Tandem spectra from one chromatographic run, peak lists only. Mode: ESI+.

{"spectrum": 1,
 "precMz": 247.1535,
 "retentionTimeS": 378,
 "mass_to_charge": [124.0604, 148.0648, 230.1271, 194.1138, 221.1312, 125.0658, 165.0915, 201.0710, 130.0609, 224.1408, 159.9892, 176.1039, 149.9685, 164.9414, 201.9279, 98.0685, 233.0914, 121.0750, 166.0908, 184.0180],
 "rel": [100, 19, 10, 9, 8, 7, 7, 7, 6, 6, 6, 6, 5, 5, 5, 5, 5, 5, 5, 4]}

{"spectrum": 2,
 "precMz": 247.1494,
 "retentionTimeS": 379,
 "mass_to_charge": [124.0605, 212.1242, 247.1515, 125.0681, 133.0278, 185.1078, 185.1839, 211.9402, 165.0931, 99.0545, 206.1208, 176.1052, 88.0455, 221.1296, 151.0720, 221.1461, 216.0364, 201.0617],
 "rel": [100, 13, 10, 7, 6, 6, 6, 5, 5, 5, 5, 5, 5, 5, 4, 4, 4, 4]}

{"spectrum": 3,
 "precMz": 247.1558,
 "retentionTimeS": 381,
 "mass_to_charge": [124.0610, 148.0634, 212.1259, 182.9470, 203.1293, 213.1269, 203.8845, 158.9713, 125.0675, 176.1042, 221.1391, 189.0980, 218.9064],
 "rel": [100, 19, 12, 6, 6, 6, 6, 6, 5, 5, 5, 5, 5]}

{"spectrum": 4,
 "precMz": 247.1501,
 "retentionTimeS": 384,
 "mass_to_charge": [124.0618, 212.1267, 185.1101, 222.9963, 247.1467, 206.1169, 221.1290, 203.1243, 121.0345, 135.9918, 173.9133, 108.0337],
 "rel": [100, 11, 10, 7, 6, 5, 5, 5, 4, 4, 4, 4]}

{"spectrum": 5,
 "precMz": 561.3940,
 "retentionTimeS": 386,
 "mass_to_charge": [123.0542, 520.0246, 459.9098, 502.0006, 145.0762, 251.0856, 310.3082, 516.4064, 545.0570, 559.3886, 307.1056, 520.9708, 149.0320, 214.1263, 221.9080, 365.1106, 361.0482, 501.9397, 503.0425, 505.3104, 370.8893, 416.7956, 459.0545, 156.9322, 496.8305, 517.1652, 538.9532, 157.0620],
 "rel": [100, 62, 57, 52, 46, 46, 46, 46, 46, 46, 45, 45, 44, 44, 43, 43, 42, 42, 40, 40, 39, 39, 39, 38, 38, 38, 38, 37]}

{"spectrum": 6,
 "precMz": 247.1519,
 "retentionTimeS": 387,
 "mass_to_charge": [124.0621, 247.1551, 125.0623, 212.1279, 203.1211, 206.1241, 222.8774, 194.0727, 116.0293, 176.8750, 168.8360, 160.9043, 160.0038, 84.0220, 109.0353, 113.9679, 177.9037, 184.0644, 99.0146, 186.8095, 195.0483, 204.9805, 177.9440, 166.9569, 189.0883, 224.9600, 244.0846],
 "rel": [100, 28, 16, 14, 11, 11, 10, 7, 7, 7, 7, 6, 6, 6, 6, 6, 6, 5, 5, 5, 5, 5, 5, 5, 4, 4, 4]}

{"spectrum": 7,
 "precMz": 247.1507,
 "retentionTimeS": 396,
 "mass_to_charge": [124.0604, 189.0933, 148.0633, 212.1266, 106.0599, 113.0244, 221.0079, 213.1324, 194.1152, 165.0883, 102.0342, 188.0173, 247.1527, 125.0590, 189.9550, 206.1236, 182.0628, 127.9515, 225.0783, 160.9755, 221.8980],
 "rel": [100, 13, 11, 9, 8, 7, 7, 7, 6, 6, 6, 6, 6, 5, 5, 5, 5, 5, 5, 5, 4]}

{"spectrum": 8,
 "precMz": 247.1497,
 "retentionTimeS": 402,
 "mass_to_charge": [124.0606, 247.1528, 125.0661, 206.1250, 203.1209, 148.0648, 221.1317, 212.1256, 164.0627, 230.1314, 175.0050, 123.1023],
 "rel": [100, 19, 12, 10, 8, 7, 7, 5, 5, 5, 4, 4]}

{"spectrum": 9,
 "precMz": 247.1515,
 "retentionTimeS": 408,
 "mass_to_charge": [124.0617, 221.1317, 125.0614, 203.1231, 247.1537, 212.1313, 214.8714, 219.0308, 205.0688, 170.9719, 166.9579, 194.1131, 148.0638, 136.9932],
 "rel": [100, 13, 11, 11, 10, 8, 8, 7, 6, 6, 5, 5, 5, 4]}

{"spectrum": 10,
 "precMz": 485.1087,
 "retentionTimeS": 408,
 "mass_to_charge": [485.1094, 154.9958, 80.9152, 369.2686, 309.1480, 282.9564, 415.4000, 441.0576, 439.0873, 435.1104, 381.1756, 429.1430, 253.0666, 343.2123, 99.0140, 253.9081, 144.0726, 179.0942, 467.1246, 396.9121, 483.0010, 313.2744, 455.5009, 479.9426, 133.0562, 177.0705, 308.9033, 406.8318],
 "rel": [100, 5, 4, 3, 3, 3, 3, 3, 3, 3, 3, 3, 3, 3, 3, 3, 2, 2, 2, 2, 2, 2, 2, 2, 2, 2, 2, 2]}

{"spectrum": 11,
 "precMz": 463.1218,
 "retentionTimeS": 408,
 "mass_to_charge": [225.0256, 223.0479, 281.0381, 190.9812, 299.0520, 300.0511, 207.0117, 282.0379, 266.9834, 301.0504, 170.0176, 162.9483, 226.0280, 265.0037, 355.0616, 206.9874, 369.1834, 224.9317, 376.3097, 283.8033, 284.9919, 297.0816, 359.0983, 284.1414, 298.8274, 250.9603, 200.9315, 297.0673],
 "rel": [100, 81, 44, 42, 42, 36, 35, 21, 18, 15, 12, 12, 11, 11, 11, 10, 10, 10, 10, 10, 10, 9, 9, 8, 8, 8, 8, 8]}

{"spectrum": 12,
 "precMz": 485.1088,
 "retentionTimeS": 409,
 "mass_to_charge": [485.1095, 388.1643, 386.6513, 454.1862, 231.9818, 150.0056, 209.0179, 210.9923, 453.7723, 123.0515, 322.2706, 353.1383, 474.1087, 223.0556, 390.9453, 359.7899, 211.0388, 278.9232, 259.0757, 293.1699, 294.0113, 339.1350, 182.8571, 297.1420, 293.1269, 328.8606, 372.0247, 326.7523],
 "rel": [100, 2, 1, 1, 1, 1, 1, 1, 1, 1, 1, 1, 1, 1, 1, 1, 1, 1, 1, 1, 1, 1, 1, 1, 1, 1, 1, 1]}

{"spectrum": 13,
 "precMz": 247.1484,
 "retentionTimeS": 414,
 "mass_to_charge": [124.0612, 212.1279, 247.1486, 125.0631, 185.1140, 194.1128, 80.9156, 154.0557, 116.9451, 196.0654, 100.9451, 147.9489, 222.1364],
 "rel": [100, 18, 16, 13, 9, 8, 5, 5, 4, 4, 4, 4, 4]}

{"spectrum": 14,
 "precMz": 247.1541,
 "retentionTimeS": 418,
 "mass_to_charge": [124.0609, 247.1520, 203.1183, 148.0683, 125.0613, 221.1314, 205.0191, 212.1230, 194.1160, 195.1148, 185.1209, 107.0381, 213.1344, 208.9135, 85.1163, 206.1185, 165.0956],
 "rel": [100, 14, 9, 9, 8, 8, 7, 7, 6, 6, 6, 6, 6, 5, 5, 5, 4]}

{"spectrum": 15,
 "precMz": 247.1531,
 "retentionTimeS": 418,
 "mass_to_charge": [124.0608, 212.1305, 206.1210, 165.0905, 203.1213, 148.0654, 194.1139, 184.9276, 189.0919],
 "rel": [100, 11, 10, 7, 7, 6, 6, 5, 4]}

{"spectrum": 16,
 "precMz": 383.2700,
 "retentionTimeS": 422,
 "mass_to_charge": [383.2658, 381.3138, 152.0229, 305.6759, 358.8687, 97.9642, 322.0930, 381.2269, 381.2698, 216.9158, 121.0333, 121.0742, 160.9671, 318.0280, 355.0414, 235.9023, 340.8444, 82.9126, 185.0308, 343.8766, 337.3661, 253.0564, 365.1141, 367.1546, 268.9312, 303.8566, 366.2935, 146.0311],
 "rel": [100, 20, 15, 14, 14, 12, 11, 11, 10, 10, 9, 9, 9, 9, 9, 9, 9, 9, 9, 9, 8, 8, 8, 8, 7, 7, 7, 6]}

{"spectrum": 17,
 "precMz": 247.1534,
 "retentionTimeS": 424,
 "mass_to_charge": [124.0613, 247.1505, 212.1264, 221.1309, 148.0651, 194.1171, 189.0916, 125.0596, 185.1056, 186.1107, 206.1345, 206.1174, 137.1094, 138.9845],
 "rel": [100, 28, 22, 17, 12, 9, 8, 7, 7, 5, 5, 4, 4, 4]}

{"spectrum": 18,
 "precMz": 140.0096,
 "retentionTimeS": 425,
 "mass_to_charge": [140.0075, 80.9145, 126.0206, 115.9395, 93.0111],
 "rel": [100, 16, 11, 10, 7]}

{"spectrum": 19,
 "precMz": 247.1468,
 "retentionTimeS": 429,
 "mass_to_charge": [124.0595, 212.1244, 203.1203, 125.0636, 221.1324, 165.0947, 148.0635, 247.1490, 171.0165, 194.1128, 206.1184, 114.9587],
 "rel": [100, 16, 11, 10, 10, 9, 9, 6, 5, 5, 5, 4]}

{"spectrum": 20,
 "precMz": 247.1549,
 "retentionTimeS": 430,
 "mass_to_charge": [124.0610, 221.1308, 148.0613, 212.1297, 185.1204, 194.7930, 120.9771, 206.1219],
 "rel": [100, 10, 9, 7, 6, 5, 4, 4]}

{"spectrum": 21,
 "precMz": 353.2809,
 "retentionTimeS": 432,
 "mass_to_charge": [331.2917, 313.2797, 353.2781, 129.0467, 351.1674, 123.0235, 141.0836, 102.0139, 277.1551, 181.1008, 223.0875, 332.2975, 173.0295, 295.1224, 74.9920, 335.1274, 187.1319, 280.2478, 307.9117, 85.0701, 133.0741, 190.8889, 188.9919, 233.0132, 309.1225, 315.2794, 127.0698, 216.9030],
 "rel": [100, 38, 36, 25, 21, 12, 12, 12, 12, 11, 11, 11, 10, 10, 10, 10, 9, 9, 9, 9, 9, 9, 9, 9, 9, 9, 8, 8]}

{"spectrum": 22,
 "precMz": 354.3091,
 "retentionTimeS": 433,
 "mass_to_charge": [331.2935, 354.3097, 332.2973, 313.2836, 295.2677, 99.0321, 147.0601, 76.9732, 113.0510, 253.0659, 285.8624, 97.0716, 281.1936, 80.9143, 169.1251, 85.0711, 140.0903, 281.8506, 175.0922, 129.0498, 261.0654, 267.1053, 319.3042, 194.8497, 259.1942, 220.9131, 94.9868, 107.0251],
 "rel": [100, 80, 44, 38, 33, 32, 28, 27, 26, 24, 17, 17, 16, 16, 16, 15, 15, 14, 14, 13, 13, 13, 13, 13, 13, 12, 11, 11]}

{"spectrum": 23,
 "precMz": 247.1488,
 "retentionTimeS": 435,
 "mass_to_charge": [124.0619, 194.1125, 221.1273, 189.1028, 127.1199, 203.1195, 212.1250, 196.8923, 148.0698, 206.0934, 125.0660, 126.0673],
 "rel": [100, 10, 9, 7, 6, 6, 6, 6, 5, 5, 4, 4]}

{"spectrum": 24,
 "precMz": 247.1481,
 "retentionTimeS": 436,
 "mass_to_charge": [124.0601, 221.1336, 165.0916, 206.1185, 212.1264, 125.0646, 190.1045, 222.0849, 111.0902, 213.0702],
 "rel": [100, 12, 8, 7, 7, 7, 4, 4, 4, 4]}

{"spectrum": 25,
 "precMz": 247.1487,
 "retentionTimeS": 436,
 "mass_to_charge": [124.0604, 247.1490, 203.1219, 222.1355, 212.1253, 221.1282, 148.0606, 185.1019, 80.9174, 205.8095],
 "rel": [100, 20, 14, 6, 6, 5, 5, 5, 4, 4]}

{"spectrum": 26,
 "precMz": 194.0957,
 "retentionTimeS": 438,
 "mass_to_charge": [135.0201, 152.9088, 89.0269, 170.9510, 95.0194, 76.8939, 131.9805, 185.1086, 125.9370, 175.0556, 186.9570, 176.0624, 126.9459, 92.8671, 97.9640, 132.9623, 135.9393, 152.9504, 109.9272, 130.9823, 174.1934, 81.9951, 150.9203],
 "rel": [100, 38, 34, 32, 29, 28, 28, 27, 26, 26, 26, 25, 25, 22, 22, 22, 22, 22, 22, 21, 20, 18, 18]}

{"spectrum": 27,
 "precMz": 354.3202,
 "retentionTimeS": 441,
 "mass_to_charge": [331.2928, 113.0500, 313.2776, 332.2915, 117.0421, 97.0350, 212.1906, 336.1804, 133.0568, 74.9904, 315.2863, 119.0500, 179.0170, 145.9713, 83.0565, 346.2005, 209.9991, 99.0302, 295.1329, 185.0666, 101.0106, 109.0733, 288.9009, 293.1279, 123.0543, 131.0648, 295.2704, 261.9642],
 "rel": [100, 37, 34, 34, 17, 16, 14, 14, 12, 11, 11, 11, 11, 10, 10, 10, 10, 10, 10, 9, 9, 9, 9, 9, 9, 9, 9, 8]}

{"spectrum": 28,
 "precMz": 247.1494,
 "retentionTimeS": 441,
 "mass_to_charge": [124.0607, 247.1529, 221.1334, 148.0637, 149.0617, 206.1221, 165.0912, 125.1178, 189.0897],
 "rel": [100, 14, 10, 10, 7, 6, 5, 5, 4]}

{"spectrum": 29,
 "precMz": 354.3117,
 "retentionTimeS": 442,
 "mass_to_charge": [331.2919, 313.2798, 354.3073, 332.2927, 113.0517, 314.2838, 321.9895, 103.0304, 296.1243, 247.0838, 269.9943, 76.9699, 253.0855, 267.2212, 334.2172, 316.2883, 147.0523, 167.1572, 97.0606, 280.1436, 330.0680, 295.0935, 295.2771, 335.0441, 111.0318, 226.9367, 297.1526, 333.2965],
 "rel": [100, 64, 48, 42, 32, 14, 14, 12, 12, 11, 10, 9, 9, 9, 9, 9, 9, 9, 8, 8, 8, 8, 8, 8, 8, 8, 7, 7]}

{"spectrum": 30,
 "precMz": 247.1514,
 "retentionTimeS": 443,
 "mass_to_charge": [124.0611, 247.1517, 221.1301, 148.0633, 212.1252, 149.0639, 194.1240],
 "rel": [100, 22, 12, 10, 8, 6, 5]}

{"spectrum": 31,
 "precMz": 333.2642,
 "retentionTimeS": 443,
 "mass_to_charge": [333.2681, 331.2105, 185.0007, 269.8534, 284.1254, 165.9790, 129.0466, 176.1048, 250.1591, 269.0921, 105.0433, 229.8713, 158.9395, 277.1325, 115.0488, 179.0869, 309.8859, 291.1750, 280.1868],
 "rel": [100, 14, 11, 11, 10, 10, 10, 9, 9, 9, 9, 8, 8, 8, 8, 8, 7, 6, 6]}

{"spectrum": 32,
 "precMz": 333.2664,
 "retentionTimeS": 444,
 "mass_to_charge": [333.2646, 212.1811, 95.0536, 223.0321, 203.0878, 228.1021, 309.8863, 159.0581, 298.9089, 308.8875, 200.8391, 297.0938, 240.2479, 148.9542, 161.0717, 113.0663, 178.8593, 228.0064, 313.1932],
 "rel": [100, 12, 11, 11, 10, 10, 9, 9, 8, 7, 7, 7, 6, 6, 6, 5, 5, 5, 4]}

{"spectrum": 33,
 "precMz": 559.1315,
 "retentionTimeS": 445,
 "mass_to_charge": [559.1317, 409.9660, 443.1472, 446.8863, 247.0792, 557.2949, 238.0967, 284.9466, 286.8243, 299.1840, 448.7021, 281.0347, 323.2212, 327.1259, 372.0974, 268.9883, 226.9366, 459.1454, 127.0519, 93.0391, 149.0739, 198.0619, 216.0539, 285.1754, 291.1190, 197.0571, 237.0894, 368.9507],
 "rel": [100, 8, 7, 7, 7, 6, 6, 6, 6, 6, 5, 5, 5, 5, 5, 5, 5, 5, 5, 5, 5, 5, 5, 5, 5, 4, 4, 4]}

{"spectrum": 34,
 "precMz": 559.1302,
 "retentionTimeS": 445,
 "mass_to_charge": [559.1288, 301.1985, 375.0982, 557.3342, 253.1130, 372.0912, 268.9749, 397.2946, 223.0518, 356.0692, 215.1604, 555.9920, 368.7089, 397.1768, 481.1349, 544.2451, 368.0663, 523.9871, 524.1378, 225.0407, 338.8564, 132.9589, 250.9641, 407.2489, 502.2035, 284.0253, 95.0172, 235.1568],
 "rel": [100, 4, 3, 3, 3, 3, 3, 3, 2, 2, 2, 2, 2, 2, 2, 2, 2, 2, 2, 2, 2, 2, 2, 2, 2, 2, 2, 2]}

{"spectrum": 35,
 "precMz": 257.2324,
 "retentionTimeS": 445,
 "mass_to_charge": [257.2323, 85.0705, 89.0287, 139.0862, 140.0999, 95.0563, 153.1043, 97.0680, 135.0592, 177.1473, 235.2769, 187.1490, 80.9163, 135.9977, 83.0574, 196.8458, 238.0208, 131.0755, 237.1678, 135.0881, 141.1329],
 "rel": [100, 37, 13, 12, 12, 12, 10, 10, 10, 9, 9, 8, 8, 8, 7, 7, 6, 6, 6, 5, 4]}

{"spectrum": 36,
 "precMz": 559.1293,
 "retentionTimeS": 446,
 "mass_to_charge": [559.1296, 302.1999, 223.0462, 557.3009, 301.1970, 225.0504, 342.0245, 498.9059, 281.0374, 497.3679, 541.7966, 394.7806, 502.9012, 209.0170, 556.2773, 207.0086, 552.0768, 223.1450, 101.0280, 179.0441, 554.7908, 283.0969, 152.0576, 371.1109, 137.0328, 208.0148, 372.0790, 502.9575],
 "rel": [100, 2, 1, 1, 1, 1, 1, 1, 1, 1, 1, 1, 1, 1, 1, 1, 1, 1, 1, 1, 1, 1, 1, 1, 1, 1, 1, 1]}

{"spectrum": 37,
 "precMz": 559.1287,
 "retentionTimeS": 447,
 "mass_to_charge": [559.1309, 301.2005, 373.0880, 223.0439, 302.2008, 123.0544, 225.0389, 209.0054, 227.0246, 224.0485, 357.0638, 124.0615, 557.2905, 356.0598, 374.3593, 465.0437, 195.0848, 311.1566, 374.0866, 216.0320, 269.0089, 324.3076, 479.2395, 264.0386, 281.0444, 254.0914, 218.9068, 301.0486],
 "rel": [100, 2, 2, 1, 1, 1, 1, 1, 1, 1, 1, 1, 1, 1, 1, 1, 1, 1, 1, 1, 1, 1, 1, 1, 1, 1, 1, 1]}

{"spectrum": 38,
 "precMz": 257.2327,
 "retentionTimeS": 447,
 "mass_to_charge": [257.2323, 85.0704, 89.0296, 129.1047, 117.0615, 139.0879, 131.1096, 137.0070, 165.0744, 83.0547, 86.0725, 190.0510, 131.0828, 159.1186, 83.0172, 155.1632, 81.0376, 103.0483, 223.1204, 191.1559, 115.9364, 173.1395, 93.0360, 99.0853, 80.9150, 188.9091],
 "rel": [100, 33, 22, 13, 13, 10, 10, 8, 8, 7, 7, 7, 7, 7, 7, 7, 6, 6, 6, 6, 5, 5, 5, 4, 4, 4]}

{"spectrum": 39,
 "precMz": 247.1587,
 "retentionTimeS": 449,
 "mass_to_charge": [124.0618, 148.0631, 185.1105, 203.1165, 125.0642, 212.1214, 176.0991],
 "rel": [100, 13, 12, 9, 7, 6, 5]}

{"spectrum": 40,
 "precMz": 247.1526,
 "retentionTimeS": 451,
 "mass_to_charge": [124.0604, 206.1209, 125.0617, 212.1244, 165.0905, 185.1087, 148.0629, 247.1530],
 "rel": [100, 16, 11, 9, 9, 6, 5, 5]}

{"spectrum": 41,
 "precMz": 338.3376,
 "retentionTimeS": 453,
 "mass_to_charge": [338.3329, 184.1509, 336.2147, 286.1887, 149.1088, 263.1464, 86.0757, 123.0554, 209.0573, 82.9147, 321.1645, 114.9372, 321.1950, 81.0393, 125.1062, 163.0046, 85.0679, 270.8490, 97.0734, 100.0462, 111.0896, 123.0903, 184.8752, 221.8490, 156.9989, 200.0679, 135.0925, 321.3087],
 "rel": [100, 20, 16, 13, 13, 12, 11, 11, 11, 11, 11, 11, 11, 11, 11, 11, 10, 10, 10, 10, 10, 10, 10, 10, 9, 9, 9, 9]}

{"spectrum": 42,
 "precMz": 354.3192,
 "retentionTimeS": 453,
 "mass_to_charge": [331.2909, 313.2838, 332.2968, 113.0492, 333.2967, 85.0698, 348.7744, 175.1361, 109.0727, 177.1071, 181.0656, 101.0157, 137.0083, 336.2079, 237.2100, 129.0486, 140.9680, 236.8450, 314.2836, 137.1103, 295.2641, 237.0629, 352.1688, 76.9706, 167.9043, 156.9303, 203.1533, 95.0172],
 "rel": [100, 48, 35, 28, 27, 16, 14, 12, 12, 11, 11, 11, 11, 10, 10, 9, 9, 9, 9, 9, 9, 9, 9, 8, 8, 8, 8, 8]}

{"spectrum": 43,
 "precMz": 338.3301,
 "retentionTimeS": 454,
 "mass_to_charge": [338.3323, 80.9168, 95.0551, 167.1226, 156.1198, 109.0723, 97.0719, 336.2117, 81.0360, 129.0835, 163.1266, 195.0474, 85.0703, 114.0630, 83.0620, 211.0729, 161.0364, 111.0505, 149.1093, 165.0367, 139.1226, 176.0412, 198.8421, 320.1581, 170.1309, 212.0971, 322.7509, 291.9181],
 "rel": [100, 15, 14, 14, 13, 10, 9, 9, 8, 8, 8, 8, 8, 8, 8, 8, 7, 7, 7, 7, 6, 6, 6, 5, 5, 5, 5, 5]}

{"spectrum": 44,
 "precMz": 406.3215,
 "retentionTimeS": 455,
 "mass_to_charge": [406.3181, 360.3089, 191.1562, 361.3219, 195.0833, 404.2008, 260.9149, 190.0083, 205.1098, 308.2905, 342.2467, 223.0716, 249.0943, 346.9267, 390.9998, 261.0997, 95.0574, 250.1566, 290.0727, 381.0649, 163.1247, 256.2178, 291.0537, 120.9582, 193.0569, 133.9548, 323.2029, 197.0588],
 "rel": [100, 18, 13, 11, 9, 9, 8, 8, 8, 8, 7, 7, 7, 7, 7, 7, 6, 6, 6, 6, 6, 6, 6, 5, 5, 5, 5, 5]}

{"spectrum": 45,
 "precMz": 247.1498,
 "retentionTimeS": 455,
 "mass_to_charge": [124.0611, 247.1525, 125.0637, 165.0914, 203.1199, 206.1271],
 "rel": [100, 15, 15, 7, 6, 4]}

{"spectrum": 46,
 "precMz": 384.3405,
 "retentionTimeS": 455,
 "mass_to_charge": [338.3331, 339.3356, 109.0734, 340.3365, 321.3010, 268.2517, 191.0429, 128.0797],
 "rel": [100, 17, 7, 6, 5, 5, 4, 4]}

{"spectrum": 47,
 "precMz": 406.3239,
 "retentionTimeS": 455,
 "mass_to_charge": [406.3209, 261.1452, 223.0131, 124.9959, 322.1640, 164.9189, 166.0640, 385.7303, 179.0832, 227.9578, 257.1057, 360.3189, 368.2373, 335.1714, 390.1548, 179.0494, 193.0666, 106.9593, 134.9796, 210.9094, 286.8567, 126.0360, 299.0200],
 "rel": [100, 12, 11, 10, 9, 8, 8, 8, 8, 8, 8, 8, 8, 8, 8, 7, 7, 7, 7, 7, 7, 6, 4]}

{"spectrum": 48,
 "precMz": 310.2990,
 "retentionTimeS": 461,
 "mass_to_charge": [310.2999, 293.2723, 97.0716, 275.2619, 125.1053, 114.0649, 97.0357, 81.0387, 107.0569, 109.0745, 294.2736, 240.2127, 163.1279, 83.0545, 125.0684, 276.2645, 177.1427, 184.1507, 111.0884, 226.2070, 100.0446, 149.1118, 170.1317, 111.0538, 85.0721, 86.0300, 135.0919, 123.0880],
 "rel": [100, 18, 9, 9, 5, 5, 5, 5, 5, 4, 4, 4, 4, 4, 4, 3, 3, 3, 3, 3, 3, 3, 3, 3, 2, 2, 2, 2]}

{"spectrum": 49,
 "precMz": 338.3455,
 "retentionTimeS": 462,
 "mass_to_charge": [184.8713, 139.1214, 267.0706, 226.1996, 303.3047, 335.9090, 207.0077, 86.0212, 202.8560, 162.8876, 227.1607, 321.3260, 85.0677, 151.0531, 209.0595, 175.1036, 235.0742, 336.2615, 201.1047, 303.2885, 111.0479, 321.2966, 336.1869, 193.0640, 135.0887, 264.0653, 304.8500, 303.1096],
 "rel": [100, 62, 60, 56, 55, 52, 51, 49, 49, 47, 47, 47, 45, 45, 44, 42, 42, 42, 41, 41, 40, 40, 38, 37, 36, 36, 34, 30]}

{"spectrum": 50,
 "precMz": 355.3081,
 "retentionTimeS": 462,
 "mass_to_charge": [331.2914, 332.2987, 313.2805, 353.1870, 314.2821, 295.2693, 76.9730, 355.3088, 296.2796, 333.2938, 127.0674, 131.0637, 99.0322, 187.0536, 297.1571, 116.0255, 181.0665, 326.0730, 89.0144, 95.0583, 166.0412, 321.0815, 230.0694, 296.0249, 353.1459, 111.0905, 153.1387, 273.8643],
 "rel": [100, 31, 31, 21, 20, 13, 12, 11, 11, 10, 10, 10, 10, 8, 7, 7, 7, 7, 7, 7, 7, 7, 7, 6, 6, 6, 6, 6]}

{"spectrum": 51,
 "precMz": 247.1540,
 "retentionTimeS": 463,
 "mass_to_charge": [124.0612, 247.1534, 206.1218, 148.0618, 189.0952, 212.1232, 165.0921, 228.1409],
 "rel": [100, 21, 12, 10, 8, 6, 5, 4]}

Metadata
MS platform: maXis
Study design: Evaluation of a fecal sampling kit by LC-MS, comparing swab storage solutions of 95% versus 100% ethanol. Kit components (swabs, solutions) and solvents were run as blanks alongside human fecal swab samples.
Run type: blank
Title: 20200205 FecalKit LCMS Evaluation
Keywords: fecal, swabs
